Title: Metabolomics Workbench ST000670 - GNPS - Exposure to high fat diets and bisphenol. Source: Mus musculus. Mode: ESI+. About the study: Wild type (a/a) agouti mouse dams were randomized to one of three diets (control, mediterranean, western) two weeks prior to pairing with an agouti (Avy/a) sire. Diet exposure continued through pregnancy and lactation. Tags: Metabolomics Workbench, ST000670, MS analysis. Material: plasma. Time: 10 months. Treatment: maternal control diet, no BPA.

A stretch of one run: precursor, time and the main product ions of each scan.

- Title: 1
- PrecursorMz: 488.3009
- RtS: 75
#M/Z	Int.
119.085	0.05
133.065	0.07
184.072	0.42
249.111	0.10
337.271	0.27
415.199	0.05
424.338	0.06
448.341	0.11
464.318	0.13
471.270	0.07
478.291	0.06
478.315	0.24
482.322	1.00
488.297	0.08

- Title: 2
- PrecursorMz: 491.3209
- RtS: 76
#M/Z	Int.
133.063	0.04
184.072	0.37
249.109	0.09
337.275	0.19
415.215	0.09
424.340	0.05
448.341	0.21
471.286	0.12
478.271	0.05
478.290	0.05
478.316	0.36
482.322	0.97
488.295	0.15
491.322	1.00

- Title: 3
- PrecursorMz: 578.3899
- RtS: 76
#M/Z	Int.
184.072	0.21
361.273	0.05
385.273	0.11
494.323	0.07
502.291	0.06
502.327	0.06
508.280	0.03
520.337	1.00
526.291	0.21
526.334	0.06
578.392	0.12

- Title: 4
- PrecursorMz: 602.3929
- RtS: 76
#M/Z	Int.
104.107	0.02
184.072	0.29
385.271	0.03
502.321	0.07
520.337	0.70
526.289	0.04
526.326	0.06
544.337	1.00
578.391	0.06
602.390	0.11

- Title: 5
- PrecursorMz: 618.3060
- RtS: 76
#M/Z	Int.
104.108	0.03
184.073	0.16
337.201	0.03
473.195	0.03
502.257	0.05
520.337	0.23
526.320	0.07
544.338	1.00
558.285	0.09
578.388	0.03
602.330	0.10
602.392	0.05
618.304	0.67

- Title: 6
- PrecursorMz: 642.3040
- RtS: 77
#M/Z	Int.
337.201	0.06
343.191	0.05
473.200	0.08
502.260	0.10
520.339	0.14
523.213	0.04
526.253	0.07
526.324	0.05
544.337	0.59
558.283	0.18
582.283	0.22
618.181	0.18
618.308	1.00
642.307	0.77

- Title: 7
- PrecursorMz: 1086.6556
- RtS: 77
#M/Z	Int.
483.246	0.05
542.319	0.25
543.324	0.04
544.335	0.03
566.321	0.04
567.322	0.04
642.303	0.02
1061.651	0.86
1062.658	0.02
1086.655	1.00

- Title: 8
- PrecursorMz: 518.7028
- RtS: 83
#M/Z	Int.
86.098	0.03
104.106	0.03
146.981	0.31
184.073	0.24
313.273	0.42
314.276	0.04
337.202	0.02
459.247	1.00
460.250	0.06
473.198	0.20
474.201	0.04
500.384	0.03
502.324	0.05
516.243	0.02

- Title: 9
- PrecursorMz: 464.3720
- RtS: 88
#M/Z	Int.
147.114	0.07
163.150	0.06
205.159	0.09
223.052	0.09
223.169	0.14
251.199	0.21
335.178	0.05
387.324	0.07
391.106	0.18
411.325	0.19
429.340	0.13
447.171	1.00
447.346	0.54
464.371	0.37

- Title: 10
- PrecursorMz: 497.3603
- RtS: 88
#M/Z	Int.
124.999	0.04
184.073	1.00
185.076	0.26
479.331	0.07

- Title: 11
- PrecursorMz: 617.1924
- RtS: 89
#M/Z	Int.
184.073	0.15
485.251	0.02
526.327	0.10
544.337	1.00
558.165	0.09

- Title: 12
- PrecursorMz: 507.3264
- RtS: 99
#M/Z	Int.
104.107	0.09
184.072	0.22
313.274	0.05
419.257	0.03
459.246	0.41
460.250	0.07
461.184	0.03
478.212	0.02
478.328	0.43
479.327	0.03
480.288	0.05
496.337	1.00
497.340	0.20
507.325	0.03

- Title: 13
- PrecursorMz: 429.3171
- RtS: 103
#M/Z	Int.
133.083	0.01
177.112	0.01
195.123	0.01
239.148	0.21
407.336	0.10
424.361	0.17
429.317	1.00

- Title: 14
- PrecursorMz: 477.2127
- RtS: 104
#M/Z	Int.
133.086	0.03
147.018	0.04
165.029	0.11
177.112	0.05
183.040	0.18
229.001	0.36
283.174	0.58
379.106	0.07
417.155	0.02
434.236	0.02
435.166	0.58
451.361	0.26
468.387	1.00
477.215	0.35

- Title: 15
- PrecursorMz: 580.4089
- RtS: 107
#M/Z	Int.
184.072	0.12
501.236	0.02
504.343	0.06
522.354	1.00
560.309	0.10
580.406	0.08

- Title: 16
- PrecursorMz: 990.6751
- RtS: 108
#M/Z	Int.
184.073	0.08
485.264	0.04
504.343	0.07
518.319	0.02
522.353	1.00
544.335	0.48
580.406	0.07
886.518	0.03
990.667	0.11

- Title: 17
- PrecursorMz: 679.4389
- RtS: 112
#M/Z	Int.
133.086	0.02
177.111	0.02
415.254	0.25
597.456	0.02
614.482	0.90
619.179	0.03
679.436	1.00

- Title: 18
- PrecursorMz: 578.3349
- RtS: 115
#M/Z	Int.
88.113	0.08
184.073	0.12
372.231	0.12
373.234	0.09
393.084	0.05
435.170	0.09
475.214	0.07
518.253	0.06
520.345	0.04
540.365	0.08
554.359	0.07
572.368	1.00
572.461	0.70
578.337	0.29

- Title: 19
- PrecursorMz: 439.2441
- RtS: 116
#M/Z	Int.
133.063	0.04
135.081	0.06
161.130	0.04
177.125	0.02
207.100	0.05
263.125	0.04
305.177	0.03
319.193	0.25
337.204	1.00
355.215	0.07
379.217	0.17
379.252	0.11
422.356	0.04
439.248	0.34

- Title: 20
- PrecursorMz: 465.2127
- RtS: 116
#M/Z	Int.
119.085	0.09
197.071	0.10
220.123	0.29
223.145	0.09
235.146	0.73
237.162	0.22
313.130	0.08
319.190	0.13
331.144	0.46
337.204	1.00
379.223	0.14
379.249	0.28
439.246	0.46
448.348	0.14

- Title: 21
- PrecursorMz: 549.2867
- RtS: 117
#M/Z	Int.
59.063	0.06
104.107	0.04
119.085	0.02
146.981	0.02
184.072	0.19
185.075	0.05
327.289	0.07
473.263	0.74
490.239	0.09
531.362	0.10
532.278	0.08
532.334	1.00

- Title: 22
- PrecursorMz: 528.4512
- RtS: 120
#M/Z	Int.
89.060	0.02
133.085	0.12
134.088	0.03
177.112	0.07
239.147	0.02
283.174	0.03
327.199	0.61
328.204	0.16
329.207	0.16
509.402	0.10
511.409	0.06
526.431	1.00

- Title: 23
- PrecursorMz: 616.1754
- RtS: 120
#M/Z	Int.
133.085	0.01
184.072	0.10
415.254	0.01
416.256	0.03
417.257	0.02
451.226	0.01
489.236	0.09
498.147	0.02
530.354	0.05
531.273	0.05
548.310	0.34
548.369	0.68
557.162	0.13
616.174	1.00

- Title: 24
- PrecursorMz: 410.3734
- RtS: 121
#M/Z	Int.
59.062	0.36
149.023	0.04
275.153	0.02
317.278	0.08
334.217	0.03
335.294	0.68
352.231	0.05
352.319	1.00
354.107	0.04
369.207	0.06
393.347	0.03
410.371	0.30

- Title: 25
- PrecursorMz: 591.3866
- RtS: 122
#M/Z	Int.
59.062	0.04
119.084	0.03
263.127	0.06
307.114	0.03
397.202	0.05
411.177	0.04
510.355	0.16
520.326	0.03
531.272	0.43
532.281	0.03
533.338	0.03
576.328	0.74
576.413	0.32
591.382	1.00

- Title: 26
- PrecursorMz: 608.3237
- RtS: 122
#M/Z	Int.
104.108	0.03
411.180	0.02
433.202	0.02
463.212	0.04
489.231	0.03
492.272	0.10
510.354	0.03
531.270	0.05
548.297	0.08
576.331	0.09
576.416	0.06
591.332	0.07
591.382	0.52
608.320	1.00

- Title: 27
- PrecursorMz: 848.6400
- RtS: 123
#M/Z	Int.
133.084	0.09
177.110	0.06
463.208	0.04
489.227	0.02
492.275	0.08
518.321	0.05
531.281	0.03
532.337	0.05
548.300	0.10
591.382	0.17
608.321	1.00
635.382	0.38
831.602	0.05

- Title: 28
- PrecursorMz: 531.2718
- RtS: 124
#M/Z	Int.
119.085	0.53
133.064	0.12
235.147	0.03
243.101	0.02
263.127	0.04
307.118	0.04
397.201	0.07
411.179	0.06
472.288	0.02
503.333	0.19
531.273	1.00

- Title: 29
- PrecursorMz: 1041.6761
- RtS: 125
#M/Z	Int.
184.073	0.03
492.343	0.03
493.345	0.02
510.355	1.00
511.358	0.76
532.337	0.07
553.255	0.27
589.327	0.23
1041.679	0.70

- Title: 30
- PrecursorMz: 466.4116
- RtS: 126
#M/Z	Int.
133.085	0.04
223.051	0.04
239.147	0.20
244.994	0.04
271.203	0.04
279.115	0.05
321.029	0.10
335.176	0.11
377.089	0.18
413.341	0.04
421.350	0.05
433.153	0.85
449.365	0.06
466.407	1.00

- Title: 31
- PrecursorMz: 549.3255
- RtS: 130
#M/Z	Int.
119.086	0.30
120.089	0.10
133.065	0.07
263.127	0.08
264.130	0.05
307.116	0.02
397.199	0.04
398.204	0.07
411.177	0.02
412.182	0.03
489.217	0.02
531.272	0.15
532.277	1.00

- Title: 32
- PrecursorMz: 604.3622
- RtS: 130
#M/Z	Int.
511.201	0.03
532.279	0.34
549.305	0.04
567.398	0.03
569.228	1.00
569.417	0.17
604.359	0.07

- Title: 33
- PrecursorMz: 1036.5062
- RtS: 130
#M/Z	Int.
119.085	0.05
397.201	0.05
411.179	0.02
531.273	1.00
547.267	0.03
547.330	0.09
548.298	0.48
569.228	0.03
618.375	0.11
760.575	0.61
1036.507	0.31

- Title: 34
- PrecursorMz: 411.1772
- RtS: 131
#M/Z	Int.
133.064	0.08
133.086	0.06
151.096	0.02
177.111	0.05
195.121	1.00
327.085	0.03
328.170	0.03
351.229	0.03
369.133	0.02
377.089	0.02
377.266	0.14
377.324	0.76
394.349	0.38

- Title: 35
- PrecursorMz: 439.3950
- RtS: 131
#M/Z	Int.
89.061	0.20
133.086	0.36
134.089	0.18
177.111	0.11
178.115	0.06
195.122	0.21
239.147	1.00
240.151	0.77
377.325	0.43
394.352	0.21
421.355	0.06
422.322	0.06
422.356	0.70
422.384	0.26

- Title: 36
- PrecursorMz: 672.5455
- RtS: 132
#M/Z	Int.
89.060	0.07
119.085	0.05
133.085	0.29
177.111	0.15
221.137	0.04
263.127	0.13
397.203	0.13
415.251	0.05
459.278	0.72
531.272	0.77
552.435	0.10
553.253	0.39
576.329	1.00
655.493	0.06

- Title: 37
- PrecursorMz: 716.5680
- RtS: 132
#M/Z	Int.
89.060	0.04
133.085	0.23
177.111	0.14
221.136	0.03
415.254	0.04
459.279	0.22
503.304	0.75
531.271	0.07
553.251	0.05
576.328	0.12
672.424	0.04
672.523	1.00
699.521	0.08
714.257	0.04

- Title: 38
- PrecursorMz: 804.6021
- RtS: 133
#M/Z	Int.
133.085	0.03
177.110	0.03
503.305	0.18
591.357	0.04
672.523	0.03
699.525	0.02
716.549	1.00
804.598	0.30

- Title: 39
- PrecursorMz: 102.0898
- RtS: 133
#M/Z	Int.
60.046	1.00
60.083	0.38
60.911	0.06
102.093	0.62

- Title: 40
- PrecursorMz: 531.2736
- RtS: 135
#M/Z	Int.
119.086	0.71
133.064	0.14
184.073	0.04
263.129	0.04
307.116	0.04
397.202	0.06
399.307	0.57
411.177	0.07
455.137	0.14
472.304	0.05
493.348	0.03
511.198	0.40
511.357	0.26
531.273	1.00

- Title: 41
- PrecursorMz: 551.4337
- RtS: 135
#M/Z	Int.
119.085	0.13
120.089	0.07
313.203	0.06
331.214	0.08
397.201	0.10
399.307	0.27
455.130	0.07
472.310	0.06
511.198	0.26
511.358	0.16
531.273	1.00
531.380	0.30
534.286	0.20
551.429	0.09

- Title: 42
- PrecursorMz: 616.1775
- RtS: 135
#M/Z	Int.
531.274	0.03
557.162	0.04
589.325	1.00
589.429	0.14
616.176	0.46

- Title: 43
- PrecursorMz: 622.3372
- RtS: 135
#M/Z	Int.
104.107	0.02
399.313	0.02
477.220	0.02
531.268	0.04
534.282	0.02
557.164	0.19
562.313	0.03
589.323	0.95
589.428	0.19
616.172	1.00
616.462	0.06
622.335	0.33

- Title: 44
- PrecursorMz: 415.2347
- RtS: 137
#M/Z	Int.
119.087	0.11
295.189	0.10
301.142	0.09
313.205	0.58
331.215	0.78
333.299	0.07
349.221	0.11
373.228	0.13
373.263	0.14
378.272	0.52
393.240	0.17
411.956	0.17
413.264	1.00
413.309	0.15

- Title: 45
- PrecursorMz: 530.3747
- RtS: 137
#M/Z	Int.
313.208	0.26
331.216	0.40
341.302	0.13
373.227	0.06
373.261	0.08
378.267	0.09
378.283	0.07
393.239	0.07
413.263	0.20
413.280	0.05
413.313	0.08
415.270	0.11
471.303	0.16
530.377	1.00

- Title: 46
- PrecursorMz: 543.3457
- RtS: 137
#M/Z	Int.
313.204	0.14
331.213	0.20
341.303	0.30
345.224	0.04
355.250	0.07
373.260	0.09
378.273	0.04
393.243	0.05
413.267	0.17
415.213	0.05
415.270	0.14
471.307	0.55
528.711	0.04
530.379	1.00

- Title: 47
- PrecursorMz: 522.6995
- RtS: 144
#M/Z	Int.
59.062	0.05
86.097	0.03
104.107	0.10
124.998	0.06
184.073	1.00
185.073	0.03
258.109	0.05
339.288	0.02
403.213	0.05
421.221	0.02
477.222	0.03
504.343	0.23
505.346	0.02
506.358	0.05

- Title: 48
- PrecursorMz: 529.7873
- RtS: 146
#M/Z	Int.
104.107	0.02
184.072	0.05
185.075	0.03
186.075	0.03
341.305	0.02
427.279	0.04
470.303	0.03
471.302	0.32
509.365	0.08
526.375	0.03
527.377	1.00

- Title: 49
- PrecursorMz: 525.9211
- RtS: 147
#M/Z	Int.
86.097	0.04
104.107	0.19
105.110	0.06
124.999	0.07
184.073	1.00
185.076	0.30
186.077	0.11
342.308	0.04
507.362	0.26
508.365	0.22
523.695	0.02

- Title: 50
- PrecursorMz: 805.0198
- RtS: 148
#M/Z	Int.
104.107	0.06
184.073	0.10
185.076	0.03
186.077	0.02
506.360	0.05
507.361	0.04
508.365	0.03
524.371	0.03
525.373	0.18
526.376	0.23
543.344	0.10
543.845	0.03
562.322	0.02
805.027	1.00

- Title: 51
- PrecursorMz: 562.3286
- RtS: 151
#M/Z	Int.
104.107	0.03
501.374	0.24
503.250	0.17
545.293	0.01
560.529	0.01
562.324	1.00

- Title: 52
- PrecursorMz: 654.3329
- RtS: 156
#M/Z	Int.
337.023	0.07
393.085	0.09
469.116	0.06
525.177	0.23
581.239	0.71
635.268	0.04
637.301	1.00
638.358	0.11
638.780	0.04
638.949	0.10
639.146	0.08
639.338	0.06
639.547	0.04
654.327	0.17

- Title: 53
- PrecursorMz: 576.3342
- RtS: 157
#M/Z	Int.
119.085	0.28
133.064	0.07
243.100	0.03
263.126	0.11
307.116	0.04
391.339	0.04
397.199	0.09
408.369	0.02
411.179	0.08
529.576	0.03
531.272	1.00
576.332	0.22

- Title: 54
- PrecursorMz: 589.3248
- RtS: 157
#M/Z	Int.
59.062	0.06
119.085	0.03
235.148	0.02
263.127	0.11
307.117	0.04
397.197	0.10
411.182	0.08
531.273	1.00
576.327	0.26
589.332	0.12

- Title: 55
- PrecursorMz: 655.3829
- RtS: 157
#M/Z	Int.
337.024	0.04
338.027	0.02
393.086	0.04
394.089	0.03
470.120	0.03
525.179	0.08
526.183	0.16
581.242	0.19
582.244	0.57
636.268	0.03
637.305	0.15
638.306	1.00
639.320	0.04
639.956	0.05

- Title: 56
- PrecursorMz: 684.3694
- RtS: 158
#M/Z	Int.
469.110	0.03
525.178	0.09
581.239	0.27
583.251	0.03
637.303	0.35
639.305	0.07
659.282	0.04
661.323	0.05
675.259	0.04
682.360	1.00
684.365	0.42

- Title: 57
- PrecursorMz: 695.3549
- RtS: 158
#M/Z	Int.
59.062	0.15
525.177	0.02
581.240	0.06
582.247	0.02
583.247	0.02
637.303	0.09
638.306	0.02
639.309	0.05
659.286	0.01
661.320	0.04
675.256	0.01
682.360	0.24
684.366	0.21
695.356	1.00

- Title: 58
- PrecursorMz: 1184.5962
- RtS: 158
#M/Z	Int.
119.085	0.03
397.199	0.05
411.177	0.03
531.273	1.00
548.299	0.11
581.240	0.02
637.302	0.09
738.417	0.12
1184.595	0.35

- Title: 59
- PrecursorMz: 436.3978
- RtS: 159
#M/Z	Int.
71.091	0.04
133.085	0.03
149.021	0.48
167.032	0.09
195.121	0.29
391.342	0.09
436.398	1.00

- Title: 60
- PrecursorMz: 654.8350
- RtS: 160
#M/Z	Int.
337.023	0.08
393.085	0.08
394.089	0.02
469.117	0.04
525.178	0.22
526.182	0.11
581.240	0.67
582.243	0.38
637.301	0.83
638.305	1.00
639.320	0.02
639.352	0.03
639.951	0.02

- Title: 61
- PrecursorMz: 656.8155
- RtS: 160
#M/Z	Int.
337.022	0.06
393.085	0.06
525.177	0.13
526.181	0.14
527.185	0.10
581.240	0.28
582.244	0.33
583.247	0.41
584.250	0.16
637.303	0.37
638.305	0.20
639.310	1.00
640.313	0.50
654.328	0.04

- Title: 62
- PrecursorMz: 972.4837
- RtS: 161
#M/Z	Int.
581.241	0.16
582.245	0.03
637.302	1.00
638.309	0.28
654.330	0.34
655.334	0.09
972.481	0.17

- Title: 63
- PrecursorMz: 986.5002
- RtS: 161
#M/Z	Int.
525.177	0.03
581.240	0.26
582.244	0.04
637.303	1.00
638.307	0.24
654.329	0.11
655.332	0.02
682.361	0.39
683.360	0.10
972.979	0.02

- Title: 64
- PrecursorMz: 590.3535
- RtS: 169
#M/Z	Int.
59.062	1.00
60.065	0.08
119.085	0.23
133.064	0.06
263.127	0.10
307.117	0.03
397.199	0.12
411.179	0.05
531.273	0.95
532.271	0.04
555.442	0.03
573.448	0.08

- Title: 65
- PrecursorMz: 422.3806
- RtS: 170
#M/Z	Int.
133.085	0.04
151.098	0.06
189.016	0.02
301.141	0.09
319.281	0.14
383.328	0.13
405.363	0.04
413.264	1.00
422.380	0.04

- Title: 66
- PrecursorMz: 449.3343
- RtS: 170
#M/Z	Int.
59.062	0.49
151.093	0.09
301.138	0.05
319.279	0.17
319.293	0.09
383.325	0.05
405.352	0.06
405.368	0.04
413.264	1.00
413.317	0.05
422.379	0.15
422.396	0.02
449.334	0.24

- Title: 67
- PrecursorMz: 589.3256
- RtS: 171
#M/Z	Int.
59.062	0.38
119.084	0.04
133.064	0.04
235.148	0.02
243.102	0.02
263.126	0.12
307.118	0.03
397.201	0.11
411.179	0.07
531.271	1.00
553.257	0.26
576.332	0.30
576.388	0.06
589.324	0.74

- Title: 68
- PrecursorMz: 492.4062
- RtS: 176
#M/Z	Int.
60.086	0.03
102.128	0.40
251.046	0.10
294.317	0.30
307.110	0.06
312.325	0.10
363.170	0.22
379.281	0.92
392.291	0.05
419.233	0.11
448.321	0.09
466.328	1.00
466.407	0.09
475.288	0.21

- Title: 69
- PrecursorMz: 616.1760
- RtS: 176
#M/Z	Int.
466.334	0.01
475.299	0.03
492.339	0.01
498.143	0.03
501.292	0.12
501.330	0.01
543.382	0.01
557.131	0.01
557.162	0.14
560.367	0.23
560.478	0.01
598.167	0.01
599.431	0.01
616.176	1.00

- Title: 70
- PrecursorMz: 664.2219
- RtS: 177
#M/Z	Int.
184.071	0.05
344.309	0.02
501.293	0.03
552.248	0.05
554.249	0.08
557.158	0.17
560.363	0.09
616.174	0.85
616.444	0.04
664.218	1.00

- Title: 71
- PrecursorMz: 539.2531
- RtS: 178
#M/Z	Int.
104.107	0.08
149.022	0.50
159.080	0.43
167.034	0.10
175.014	0.10
184.072	0.45
185.076	0.14
279.158	0.15
357.300	0.08
391.283	0.77
436.340	1.00
483.195	0.16
521.385	0.24
539.256	0.98

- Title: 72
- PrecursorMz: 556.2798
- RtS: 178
#M/Z	Int.
131.084	0.04
159.080	0.26
175.015	0.06
184.073	0.05
231.076	0.05
253.123	0.04
357.067	0.05
371.228	0.03
373.097	0.07
391.281	0.04
436.344	0.05
483.193	0.13
539.254	1.00
539.389	0.44

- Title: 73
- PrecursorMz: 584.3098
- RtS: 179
#M/Z	Int.
159.081	0.20
175.015	0.05
231.077	0.06
253.121	0.03
287.000	0.02
357.069	0.05
373.097	0.07
483.192	0.12
539.255	1.00
539.387	0.14
556.178	0.03
556.261	0.07
556.435	0.08
584.312	0.30

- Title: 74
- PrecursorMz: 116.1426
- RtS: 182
#M/Z	Int.
58.069	0.02
72.082	0.04
74.098	0.23
74.106	0.11
116.144	1.00

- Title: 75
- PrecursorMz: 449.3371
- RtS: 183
#M/Z	Int.
59.062	0.29
301.139	0.06
391.283	0.04
393.298	0.03
413.265	1.00
449.339	0.13

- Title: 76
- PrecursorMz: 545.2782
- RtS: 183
#M/Z	Int.
119.086	0.09
133.064	0.04
183.041	0.03
229.002	0.05
235.147	0.04
263.127	0.10
307.112	0.05
397.200	0.07
411.180	0.08
413.264	0.05
435.170	0.16
496.334	0.03
531.270	1.00
545.281	0.07

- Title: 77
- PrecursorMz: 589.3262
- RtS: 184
#M/Z	Int.
59.063	0.43
119.086	0.04
133.064	0.03
235.148	0.02
243.097	0.03
263.127	0.13
307.116	0.03
397.200	0.12
411.184	0.06
419.180	0.02
531.272	1.00
553.256	0.51
576.329	0.34
589.326	0.52

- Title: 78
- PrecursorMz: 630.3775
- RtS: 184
#M/Z	Int.
100.111	0.05
119.084	0.05
133.068	0.04
263.128	0.09
307.119	0.02
397.200	0.09
411.179	0.05
529.579	0.04
531.271	1.00
553.253	0.42
576.332	0.28
589.324	0.64
589.420	0.06
630.382	0.33

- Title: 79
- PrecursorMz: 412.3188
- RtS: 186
#M/Z	Int.
107.071	0.08
275.257	1.00
330.242	0.05
341.235	0.27
342.237	0.03
352.308	0.04
359.246	0.22
377.257	0.03
383.275	0.12
383.330	0.96
395.275	0.29
395.386	0.04
401.297	0.03
412.315	0.34

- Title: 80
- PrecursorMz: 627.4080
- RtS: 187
#M/Z	Int.
203.141	0.04
219.174	1.00
275.260	0.15
383.328	0.05
395.263	0.03
395.293	0.09
412.290	0.04
412.311	0.06
413.275	0.05
434.388	0.05
523.186	0.07
567.368	0.05
610.421	0.03
627.410	0.63

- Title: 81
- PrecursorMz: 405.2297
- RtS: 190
#M/Z	Int.
253.251	0.17
271.263	0.06
327.289	1.00
341.234	0.04
345.205	0.03
345.300	0.48
351.306	0.21
359.252	0.03
362.324	0.06
405.230	0.03

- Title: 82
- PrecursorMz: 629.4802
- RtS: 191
#M/Z	Int.
203.144	0.06
219.174	1.00
580.371	0.06
597.398	0.41
629.479	0.08

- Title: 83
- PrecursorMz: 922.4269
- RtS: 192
#M/Z	Int.
367.282	1.00
651.539	0.02
656.168	0.14
711.572	0.06
922.428	0.17

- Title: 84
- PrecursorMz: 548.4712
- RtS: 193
#M/Z	Int.
67.062	0.05
119.086	0.24
251.203	0.20
263.129	0.09
279.232	0.47
413.264	0.69
429.240	0.12
441.311	0.11
487.280	0.43
529.362	0.05
531.272	0.28
531.440	0.29
546.350	1.00
546.409	0.11

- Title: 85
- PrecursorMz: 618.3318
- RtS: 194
#M/Z	Int.
384.194	0.01
498.150	0.03
552.392	0.01
552.413	0.02
557.156	0.08
574.377	0.02
602.352	0.54
616.173	0.41
616.340	0.05
616.455	0.03
618.326	1.00

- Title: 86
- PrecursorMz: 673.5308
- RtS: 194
#M/Z	Int.
329.242	0.37
367.280	0.07
384.184	0.02
389.265	0.04
552.402	0.03
557.165	0.05
602.352	0.33
614.177	0.05
616.174	0.18
616.336	0.03
618.186	0.07
618.326	1.00
631.523	0.04
673.532	0.28

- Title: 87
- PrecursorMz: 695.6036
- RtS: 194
#M/Z	Int.
329.242	0.51
350.303	0.06
351.307	1.00
367.284	0.10
389.265	0.03
557.162	0.04
602.354	0.20
616.175	0.14
618.327	0.62
631.507	0.05
673.397	0.04
673.533	0.30
676.239	0.03
695.597	0.33

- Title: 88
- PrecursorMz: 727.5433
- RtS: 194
#M/Z	Int.
327.218	0.07
329.240	0.08
341.235	0.05
345.233	0.05
351.307	0.53
383.249	0.06
443.266	0.25
607.496	0.09
618.325	0.12
667.516	1.00
673.534	0.06
695.361	0.05
695.594	0.13
727.533	0.07

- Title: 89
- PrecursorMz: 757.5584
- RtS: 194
#M/Z	Int.
327.221	0.13
341.235	0.09
345.228	0.12
351.307	0.16
359.247	0.09
367.281	0.04
383.248	0.05
413.265	0.99
443.265	0.19
607.493	0.10
618.323	0.05
667.515	1.00
727.553	0.11
757.556	0.15

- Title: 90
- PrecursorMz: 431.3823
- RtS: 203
#M/Z	Int.
149.023	1.00
167.034	0.16
191.067	0.02
193.163	0.02
228.197	0.03
236.165	0.06
250.182	0.05
279.159	0.08
362.304	0.05
383.332	0.22
386.316	0.02
391.283	0.46
408.315	0.02
431.383	0.10

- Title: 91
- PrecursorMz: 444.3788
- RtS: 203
#M/Z	Int.
59.063	0.19
121.041	0.02
149.022	0.77
167.034	0.11
279.161	0.15
383.324	0.03
391.283	1.00
431.392	0.04
436.341	0.76
